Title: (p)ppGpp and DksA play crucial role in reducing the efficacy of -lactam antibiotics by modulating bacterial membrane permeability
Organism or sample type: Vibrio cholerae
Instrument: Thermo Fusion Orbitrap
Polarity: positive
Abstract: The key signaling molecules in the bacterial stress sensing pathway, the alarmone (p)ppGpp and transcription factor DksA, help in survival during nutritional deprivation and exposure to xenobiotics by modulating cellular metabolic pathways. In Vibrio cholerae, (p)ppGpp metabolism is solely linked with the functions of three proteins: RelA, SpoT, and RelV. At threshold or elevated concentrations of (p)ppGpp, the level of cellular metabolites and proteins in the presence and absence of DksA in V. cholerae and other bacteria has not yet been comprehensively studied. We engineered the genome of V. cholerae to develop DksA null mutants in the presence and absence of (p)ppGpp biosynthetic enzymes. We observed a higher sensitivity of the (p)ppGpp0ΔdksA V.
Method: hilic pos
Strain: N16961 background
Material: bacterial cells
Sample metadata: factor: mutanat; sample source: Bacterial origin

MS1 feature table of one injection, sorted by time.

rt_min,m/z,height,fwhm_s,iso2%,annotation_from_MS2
7.24,750.8975,8.3e4,7,-,
7.24,810.9189,8.0e4,7,-,
7.24,268.9154,7.9e4,10,-,
7.24,656.9140,7.6e4,7,-,
7.24,668.8942,7.1e4,7,-,
7.24,779.9182,6.9e4,7,-,
7.27,644.9330,4.4e5,19,-,
7.27,808.9391,3.6e5,17,-,
7.27,726.9360,3.5e5,19,-,
7.27,509.9480,3.2e5,17,-,
7.27,550.9494,3.2e5,17,-,
7.27,496.9583,3.1e5,21,-,
7.27,244.9540,2.8e5,19,-,
7.27,591.9510,2.7e5,17,-,
7.27,685.9344,1.6e5,10,-,
7.27,468.9463,1.3e5,17,-,
7.27,786.9574,1.3e5,17,-,
7.27,767.9377,1.3e5,10,-,
7.27,603.9316,1.2e5,10,-,
7.27,212.9722,1.2e5,19,-,
7.27,521.9287,1.1e5,9,-,
7.27,972.9458,9.0e4,16,-,
7.27,615.9122,7.9e4,9,-,
7.27,820.9201,7.6e4,9,-,
7.27,760.9325,7.5e4,16,-,
7.27,838.4616,7.3e4,14,-,
7.27,678.9299,7.1e4,17,-,
7.27,707.9486,6.9e4,14,-,
7.27,551.4509,6.9e4,16,-,
7.27,842.9358,6.8e4,16,-,
7.30,226.9879,3.0e6,21,-,
7.30,90.9768,1.9e5,19,-,
7.30,278.9440,1.5e5,19,-,
7.30,849.9406,1.0e5,10,-,
7.30,756.4589,7.9e4,14,-,
7.30,748.9491,7.7e4,9,-,
7.30,510.4498,7.2e4,16,-,
7.33,104.9924,1.3e7,21,-,
7.33,292.9597,3.6e6,19,2,
7.33,456.9658,2.3e6,17,-,
7.33,661.9733,5.9e5,14,-,
7.33,743.9764,4.7e5,14,-,
7.33,172.9797,4.6e5,19,-,
7.33,673.9540,2.7e5,16,-,
7.33,714.9556,2.5e5,16,-,
7.33,755.9571,2.5e5,16,-,
7.33,632.9524,2.4e5,16,-,
7.33,796.9586,2.3e5,14,-,
7.33,622.9512,2.1e5,19,-,
7.33,539.4706,2.0e5,16,-,
7.33,837.9601,1.7e5,14,-,
7.33,890.9424,1.7e5,17,-,
7.33,621.4737,1.6e5,14,-,
7.33,736.9698,1.6e5,16,-,
7.33,390.9940,1.4e5,17,-,
7.33,878.9619,1.2e5,14,-,
7.33,326.9571,1.1e5,17,-,
7.33,613.9640,1.1e5,16,-,
7.33,144.9849,1.1e5,21,-,
7.33,674.4560,1.1e5,16,-,
7.33,518.9662,1.1e5,21,-,
7.33,660.9644,1.0e5,17,-,
7.33,777.9703,1.0e5,14,-,
7.33,789.9510,8.5e4,10,-,
7.33,592.4526,8.0e4,16,-,
7.33,246.9511,7.9e4,19,-,
7.33,950.9638,7.6e4,16,-,
7.33,240.9672,7.5e4,16,-,
7.33,633.4544,7.4e4,14,-,
7.36,186.9954,2.1e7,17,1,
7.36,538.9689,3.2e6,17,2,
7.36,254.9829,2.9e6,17,1,
7.36,620.9718,2.7e6,17,3,
7.36,374.9628,2.7e6,19,2,
7.36,702.9747,2.2e6,16,4,
7.36,784.9778,1.6e6,14,5,
7.36,866.9810,9.4e5,14,7,
7.36,579.9704,7.0e5,14,-,
7.36,497.9674,6.0e5,17,-,
7.36,516.9869,4.8e5,17,-,
7.36,825.9797,3.2e5,12,-,
7.36,560.9819,3.0e5,14,-,
7.36,472.9971,2.5e5,17,-,
7.36,606.9563,2.4e5,17,20,
7.36,601.9834,2.4e5,14,-,
7.36,688.9593,2.2e5,17,17,
7.36,524.9532,2.0e5,19,20,
7.36,580.4723,1.9e5,14,-,
7.36,703.4765,1.9e5,14,-,
7.36,770.9623,1.7e5,16,-,
7.36,572.9644,1.6e5,17,-,
7.36,785.4796,1.6e5,12,-,
7.36,360.9470,1.6e5,19,-,
7.36,442.9502,1.6e5,19,-,
7.36,654.9673,1.6e5,14,-,
7.36,765.9895,1.5e5,12,-,
7.36,806.9913,1.5e5,12,-,
7.36,498.4690,1.4e5,16,-,
7.36,408.9602,1.4e5,17,-,
7.36,818.9730,1.3e5,14,-,
7.36,531.9609,1.3e5,16,-,
7.36,490.9625,1.2e5,17,-,
7.36,852.9654,1.2e5,16,-,
7.36,695.9671,1.2e5,16,-,
7.36,919.9634,1.2e5,14,-,
7.36,934.9686,9.5e4,14,-,
7.36,847.9929,9.4e4,12,-,
7.36,859.9733,8.9e4,14,-,
7.36,900.9758,8.5e4,12,-,
7.36,561.4836,8.4e4,14,-,
7.36,867.4830,8.4e4,12,-,
7.36,960.9654,7.9e4,12,-,
7.36,888.9945,7.9e4,9,-,
7.36,797.4607,7.9e4,14,-,
7.36,684.4882,7.8e4,10,-,
7.36,269.0539,7.4e4,16,-,
7.36,267.8298,6.9e4,16,-,
7.36,643.4868,6.9e4,10,-,
7.39,268.9986,4.0e7,17,1,
7.39,351.0017,2.0e7,16,2,
7.39,526.9882,2.1e6,12,-,
7.39,567.9897,2.0e6,12,-,
7.39,336.9859,1.3e6,16,-,
7.39,418.9890,1.3e6,16,-,
7.39,649.9927,1.0e6,12,-,
7.39,500.9919,1.0e6,14,-,
7.39,582.9950,8.9e5,14,3,
7.39,664.9980,6.6e5,12,-,
7.39,747.0012,5.0e5,12,-,
7.39,568.4914,4.8e5,12,-,
7.39,772.9975,4.7e5,12,-,
7.39,485.9868,3.8e5,10,-,
7.39,813.9990,3.6e5,10,-,
7.39,802.0183,3.5e5,9,-,
7.39,829.0043,3.5e5,12,-,
7.39,519.9803,2.7e5,14,-,
7.39,855.0005,2.4e5,10,-,
7.39,896.0023,2.1e5,9,-,
7.39,642.9848,2.1e5,12,-,
7.39,911.0076,2.0e5,12,-,
7.39,773.4992,1.9e5,12,-,
7.39,724.9879,1.8e5,12,-,
7.39,907.9829,1.8e5,12,-,
7.39,283.2244,1.8e5,23,-,
7.39,638.5142,1.8e5,9,-,
7.39,744.4783,1.6e5,14,-,
7.39,802.5201,1.5e5,9,-,
7.39,937.0038,1.3e5,9,-,
7.39,826.4814,1.3e5,12,-,
7.39,672.0056,1.3e5,10,-,
7.39,631.0046,1.3e5,10,-,
7.39,486.4885,1.1e5,10,-,
7.39,896.5038,9.8e4,9,-,
7.39,836.0125,9.5e4,9,-,
7.39,978.0055,8.9e4,9,-,
7.39,989.9863,8.3e4,10,-,
7.39,908.4845,8.1e4,10,-,
7.39,555.9676,7.9e4,14,-,
7.39,270.1750,7.4e4,14,-,
7.39,602.4850,7.3e4,10,-,
7.42,433.0048,1.7e7,14,2,
7.42,515.0079,1.2e7,12,3,
7.42,597.0109,8.3e6,12,3,
7.42,679.0137,6.1e6,12,4,
7.42,761.0166,3.8e6,12,5,
7.42,843.0196,2.4e6,10,5,
7.42,608.9912,1.4e6,12,-,
7.42,925.0230,1.2e6,10,-,
7.42,690.9942,8.8e5,12,-,
7.42,731.9958,6.7e5,12,-,
7.42,948.9843,5.2e5,14,5,
7.42,527.4899,5.0e5,12,-,
7.42,720.0152,4.8e5,10,-,
7.42,638.0122,4.7e5,10,-,
7.42,609.4930,4.0e5,12,-,
7.42,650.4945,3.4e5,12,-,
7.42,297.2400,3.3e5,23,-,
7.42,691.4959,3.1e5,10,-,
7.42,732.4976,2.7e5,10,-,
7.42,884.0216,2.0e5,9,-,
7.42,683.9866,1.9e5,12,-,
7.42,662.4752,1.9e5,14,-,
7.42,720.5171,1.8e5,9,-,
7.42,679.5156,1.8e5,9,-,
7.42,761.5185,1.6e5,9,-,
7.42,713.0075,1.6e5,9,-,
7.42,855.5024,1.2e5,9,-,
7.42,754.0090,1.2e5,9,-,
7.42,795.0107,1.1e5,10,-,
7.42,843.5217,1.1e5,9,-,
7.42,993.0109,1.1e5,12,-,
7.42,884.5231,8.4e4,7,-,
7.42,520.4821,8.2e4,14,-,
7.42,725.4894,7.7e4,9,-,
7.42,597.5125,7.2e4,9,-,
7.42,966.0249,7.1e4,9,-,
7.42,269.0492,6.8e4,14,-,
7.45,366.9755,1.3e6,9,7,
7.45,448.9784,9.5e5,7,6,
7.45,530.9815,6.0e5,7,6,
7.45,612.9845,3.9e5,7,-,
7.45,694.9876,2.8e5,7,-,
7.45,575.9767,2.3e5,9,-,
7.45,534.9750,2.1e5,7,-,
7.45,616.9781,1.8e5,7,-,
7.45,657.9795,1.7e5,7,-,
7.45,776.9908,1.6e5,7,-,
7.45,546.9557,1.4e5,7,-,
7.45,698.9806,1.3e5,7,-,
7.45,718.9488,1.2e5,7,-,
7.45,858.9939,1.1e5,7,-,
7.45,739.9831,1.0e5,7,-,
7.45,505.9544,9.6e4,7,-,
7.45,800.9523,9.5e4,7,-,
7.45,792.9649,9.2e4,5,-,
7.45,780.9840,8.8e4,7,-,
7.45,833.9659,7.9e4,5,-,
7.45,106.9966,7.2e4,17,-,
7.45,434.9629,6.7e4,7,-,
7.48,128.9536,3.3e6,21,-,
7.48,284.9724,2.5e6,9,-,
7.48,202.9693,9.2e5,9,-,
7.48,308.9336,3.2e5,7,-,
7.48,242.9618,3.0e5,9,-,
7.48,390.9366,2.2e5,7,-,
7.48,554.9428,2.0e5,5,-,
7.48,286.9705,1.7e5,9,-,
7.48,472.9397,1.6e5,7,-,
7.48,120.9663,1.4e5,12,-,
7.48,636.9457,1.4e5,7,-,
7.51,234.9178,2.8e5,5,-,
7.51,316.9209,2.3e5,7,-,
7.51,132.9050,2.1e5,5,-,
7.51,168.9460,1.7e5,7,-,
7.51,274.9102,1.6e5,5,-,
7.51,210.9566,1.2e5,9,-,
7.51,266.9231,1.1e5,5,-,
7.51,300.9463,9.1e4,7,-,
7.53,144.9276,4.9e5,14,-,
7.53,250.8917,1.1e5,9,-,
7.53,218.9433,8.4e4,14,-,
7.56,136.9402,8.6e4,44,-,
7.68,160.9014,1.5e5,60,-,
7.71,393.2861,9.1e4,309,-,
8.51,147.1129,3.4e5,12,-,
8.51,72.0809,1.1e5,163,-,
8.51,130.0863,1.1e5,11,-,C6H12NO2+
8.51,102.0915,8.3e4,14,-,C5H12NO+
8.57,89.1075,8.4e4,163,-,
8.60,175.1190,3.0e5,12,-,Arginine; C6H14N4O2 [M+H]+
8.63,130.0976,1.3e5,12,-,C5H12N3O+
9.60,104.9924,1.1e5,7,-,
9.60,144.9275,9.3e4,7,-,
10.52,176.8753,1.3e5,800,-,
10.81,157.1700,7.3e4,35,-,
11.23,117.0911,7.9e4,832,-,
13.57,140.0020,8.6e4,518,-,
15.61,103.0755,6.9e4,587,-,
16.40,419.3157,1.1e5,741,-,C26H43O4+
16.52,140.0020,7.8e4,179,-,
18.03,139.1118,9.7e4,248,-,Isophorone; C9H14O [M+H]+
18.17,462.1469,1.2e6,273,-,
18.23,464.1431,2.6e5,273,-,
18.26,445.1202,1.1e5,285,-,
18.29,463.1459,3.7e5,269,-,
18.47,304.2483,8.5e4,370,-,C16H30O4 [M+NH4]+
18.97,122.0813,6.9e4,335,-,
19.54,276.1958,8.7e4,12,-,
19.59,526.4314,1.4e5,9,-,
19.59,570.4577,1.2e5,9,-,C29H64NO9+
19.59,614.4839,1.0e5,9,8,
19.59,512.4158,7.9e4,9,-,C26H58NO8+
19.59,343.2956,7.5e4,9,-,C19H39N2O3+
19.59,556.4420,7.4e4,9,-,
19.59,468.3896,7.3e4,9,-,
19.62,279.1591,3.2e5,11,-,
19.62,482.4052,1.5e5,9,-,C25H56NO7+
19.62,149.0234,1.3e5,11,-,C8H5O3+
19.62,438.3790,1.2e5,9,-,
19.62,317.1150,9.3e4,7,-,
19.62,540.4471,7.0e4,11,-,C28H62NO8+
19.62,496.4209,6.9e4,9,-,
19.65,297.0583,3.6e5,9,19,
19.65,116.0529,1.2e5,9,-,C5H10NS+
19.68,371.3157,1.3e5,14,-,C22H43O4+
19.68,356.3523,6.8e4,14,-,C22H46NO2+
19.71,391.2844,1.2e5,12,-,
19.77,174.1601,1.1e5,153,-,C8H20N3O+
19.95,680.4803,2.2e5,21,11,
19.98,532.4396,2.6e5,21,6,
19.98,663.4538,8.3e4,23,11,C42H64O4P+
19.98,721.5069,7.4e4,20,12,C44H70N2O4P+
20.01,553.3689,1.8e5,21,10,
20.30,242.2844,1.2e6,9,1,Tetrabutylammonium; C16H36N [M]+
20.87,130.1591,7.2e4,27,-,
